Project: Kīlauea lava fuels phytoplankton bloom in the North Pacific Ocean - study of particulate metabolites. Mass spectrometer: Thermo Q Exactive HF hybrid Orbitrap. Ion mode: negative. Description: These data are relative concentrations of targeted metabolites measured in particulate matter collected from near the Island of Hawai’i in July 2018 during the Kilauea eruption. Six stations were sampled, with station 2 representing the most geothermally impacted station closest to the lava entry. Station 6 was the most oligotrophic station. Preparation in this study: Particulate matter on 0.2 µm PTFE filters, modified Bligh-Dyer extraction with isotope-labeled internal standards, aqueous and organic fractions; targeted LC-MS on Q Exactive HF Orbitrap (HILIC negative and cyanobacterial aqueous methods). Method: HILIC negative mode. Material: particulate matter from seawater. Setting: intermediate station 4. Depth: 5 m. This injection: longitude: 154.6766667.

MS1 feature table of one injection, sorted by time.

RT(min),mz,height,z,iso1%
3.70,137.027,7.1e4,-,-
3.71,129.944,7.3e4,-,-
3.71,192.911,7.1e4,-,-
3.71,129.091,6.2e4,-,-
3.73,136.990,1.6e5,-,-
3.73,128.941,1.0e5,-,-
3.73,325.185,8.8e4,-,-
3.73,159.066,8.7e4,-,-
3.74,214.080,2.6e5,-,-
3.76,211.281,4.6e4,-,-
3.78,60.869,2.8e5,-,-
3.78,74.993,2.4e5,-,-
3.78,61.009,1.3e5,-,-
3.78,156.943,1.0e5,-,-
3.78,72.992,9.2e4,-,-
3.78,311.169,9.2e4,-,-
3.78,136.936,5.7e4,-,-
3.79,137.035,3.6e5,-,-
3.79,221.082,2.6e5,-,-
3.79,107.035,2.4e5,-,-
3.79,111.019,2.3e5,-,-
3.79,60.974,1.2e5,-,-
3.79,84.008,1.2e5,-,-
3.79,152.035,9.0e4,-,-
3.79,98.024,8.7e4,-,-
3.79,112.998,7.8e4,-,-
3.79,171.066,7.2e4,-,-
3.79,239.107,6.9e4,-,-
3.79,196.903,4.7e4,-,-
3.81,93.045,2.6e5,-,-
3.81,177.091,8.0e4,-,-
3.81,286.912,8.0e4,-,-
3.82,60.974,1.4e5,-,-
3.82,150.921,1.3e5,-,-
3.82,113.023,6.7e4,-,-
3.84,148.924,1.2e5,-,-
3.84,87.008,5.9e4,-,-
3.85,249.098,2.1e5,-,-
3.87,74.993,2.7e5,-,-
3.87,250.145,8.1e4,-,-
3.87,325.185,7.3e4,-,-
3.89,169.069,8.7e4,-,-
3.90,61.009,1.1e5,-,-
3.90,124.990,8.7e4,-,-
3.90,167.053,6.7e4,-,-
3.92,61.003,1.2e5,-,-
3.93,194.910,9.3e4,-,-
3.93,381.204,4.8e4,-,-
3.96,186.113,2.9e5,-,-
3.96,187.108,6.3e4,-,-
3.98,129.091,6.9e4,-,-
4.01,227.730,1.1e5,-,-
4.03,281.249,6.7e4,-,-
4.04,277.010,1.1e5,-,-
4.04,60.979,9.5e4,-,-
4.06,192.052,2.8e5,-,-
4.06,199.170,1.1e5,-,-
4.06,134.894,5.3e4,-,-
4.06,159.066,4.9e4,-,-
4.07,125.899,1.4e5,-,-
4.07,109.040,1.0e5,-,-
4.09,213.074,2.7e5,-,-
4.09,112.970,1.5e5,-,-
4.09,60.974,1.1e5,-,-
4.10,337.331,4.7e4,-,-
4.12,366.036,1.2e5,-,-
4.12,338.910,1.2e5,-,-
4.13,61.036,1.5e5,-,-
4.15,95.951,1.5e5,-,-
4.15,118.926,6.3e4,-,-
4.17,127.896,5.4e4,-,-
4.18,426.839,2.2e5,-,-
4.18,141.001,1.8e5,-,-
4.18,348.870,1.3e5,-,-
4.18,105.935,1.0e5,-,-
4.18,110.957,9.9e4,-,-
4.18,214.832,9.4e4,-,-
4.20,60.869,2.8e5,-,-
4.20,562.874,2.2e5,-,-
4.20,205.867,1.3e5,-,-
4.20,206.163,8.7e4,-,-
4.20,150.085,6.0e4,-,-
4.20,340.908,5.9e4,-,-
4.21,203.869,1.5e5,-,-
4.21,227.734,1.3e5,-,-
4.23,84.950,3.4e5,-,-
4.23,79.956,1.4e5,-,-
4.23,60.967,1.3e5,-,-
4.23,226.109,7.2e4,-,-
4.23,113.023,4.6e4,-,-
4.24,428.837,1.9e5,-,-
4.24,281.249,7.3e4,-,-
4.24,211.281,5.9e4,-,-
4.26,215.092,1.5e5,-,-
4.26,98.024,7.6e4,-,-
4.26,143.070,7.3e4,-,-
4.27,123.901,3.5e5,-,-
4.27,60.974,1.0e5,-,-
4.29,187.108,5.8e4,-,-
4.35,150.085,1.2e5,-,-
4.35,132.867,8.1e4,-,-
4.35,239.113,5.7e4,-,-
4.37,61.027,1.9e5,-,-
4.37,61.017,1.5e5,-,-
4.37,87.008,1.1e5,-,-
4.37,97.028,4.3e4,-,-
4.40,201.076,1.1e5,-,-
4.41,140.009,1.4e5,-,-
4.43,192.911,8.7e4,-,-
4.45,411.090,1.3e5,-,-
4.45,185.012,8.3e4,-,-
4.46,214.081,2.9e5,-,-
4.46,152.038,2.0e5,-,-
4.46,250.145,6.0e4,-,-
4.48,61.036,1.3e5,-,-
4.48,196.903,5.6e4,-,-
4.49,281.249,2.0e5,-,-
4.51,107.035,2.4e5,-,-
4.51,109.040,1.4e5,-,-
4.51,106.980,1.0e5,-,-
4.51,311.169,9.2e4,-,-
4.54,83.024,2.7e5,-,-
4.54,118.926,6.2e4,-,-
4.55,208.934,2.0e5,-,-
4.55,222.970,7.7e4,-,-
4.57,60.974,1.1e5,-,-
4.60,124.990,8.0e4,-,-
4.62,85.028,2.3e5,-,-
4.62,268.071,9.0e4,-,-
4.62,217.119,7.7e4,-,-
4.62,205.867,7.5e4,-,-
4.63,214.080,3.1e5,-,-
4.63,411.090,1.5e5,-,-
4.63,171.029,1.5e5,-,-
4.63,156.943,1.2e5,-,-
4.63,210.931,1.1e5,-,-
4.63,286.912,9.2e4,-,-
4.63,325.185,8.7e4,-,-
4.63,129.091,6.7e4,-,-
4.66,61.002,3.4e5,-,-
4.66,92.049,1.6e5,-,-
4.66,227.729,1.3e5,-,-
4.66,137.027,7.7e4,-,-
4.66,203.869,7.2e4,-,-
4.68,141.001,1.6e5,-,-
4.68,238.109,8.5e4,-,-
4.68,98.024,6.6e4,-,-
4.69,199.170,1.1e5,-,-
4.71,232.925,2.7e5,-,-
4.71,195.905,2.1e5,-,-
4.71,117.018,8.1e4,-,-
4.71,201.076,7.2e4,-,-
4.73,115.039,1.7e5,-,-
4.73,84.008,1.1e5,-,-
4.73,99.925,1.1e5,-,-
4.73,195.082,9.6e4,-,-
4.73,212.872,8.3e4,-,-
4.74,212.937,8.4e4,-,-
4.76,310.902,1.3e5,-,-
4.76,313.931,7.4e4,-,-
4.76,156.066,5.9e4,-,-
4.77,105.935,7.5e4,-,-
4.79,60.869,3.3e5,-,-
4.79,173.957,2.2e5,-,-
4.79,61.027,2.1e5,-,-
4.79,184.007,1.5e5,-,-
4.80,164.035,1.2e5,-,-
4.80,148.112,7.6e4,-,-
4.80,212.018,7.0e4,-,-
4.82,107.035,2.9e5,-,-
4.82,138.019,1.8e5,-,-
4.82,109.040,1.5e5,-,-
4.85,94.029,1.1e5,-,-
4.85,238.109,7.3e4,-,-
4.87,61.010,1.2e5,-,-
4.87,60.974,1.0e5,-,-
4.88,222.044,1.4e5,-,-
4.88,61.009,1.2e5,-,-
4.90,211.282,8.8e4,-,-
4.90,250.145,7.6e4,-,-
4.90,79.956,6.5e4,-,-
4.91,292.892,2.0e5,-,-
4.91,357.062,1.3e5,-,-
4.93,73.028,3.4e5,-,-
4.93,194.940,1.3e5,-,-
4.93,61.017,1.3e5,-,-
4.93,260.129,6.3e4,-,-
4.94,174.954,1.5e5,-,-
4.94,60.967,9.9e4,-,-
4.94,226.108,6.1e4,-,-
4.96,74.993,2.3e5,-,-
4.96,196.903,6.8e4,-,-
4.97,155.946,1.7e5,-,-
4.97,84.008,1.0e5,-,-
4.97,268.071,7.6e4,-,-
4.97,212.132,6.8e4,-,-
4.97,101.023,6.2e4,-,-
4.97,136.936,6.0e4,-,-
4.99,229.144,9.7e4,-,-
5.02,61.036,1.4e5,-,-
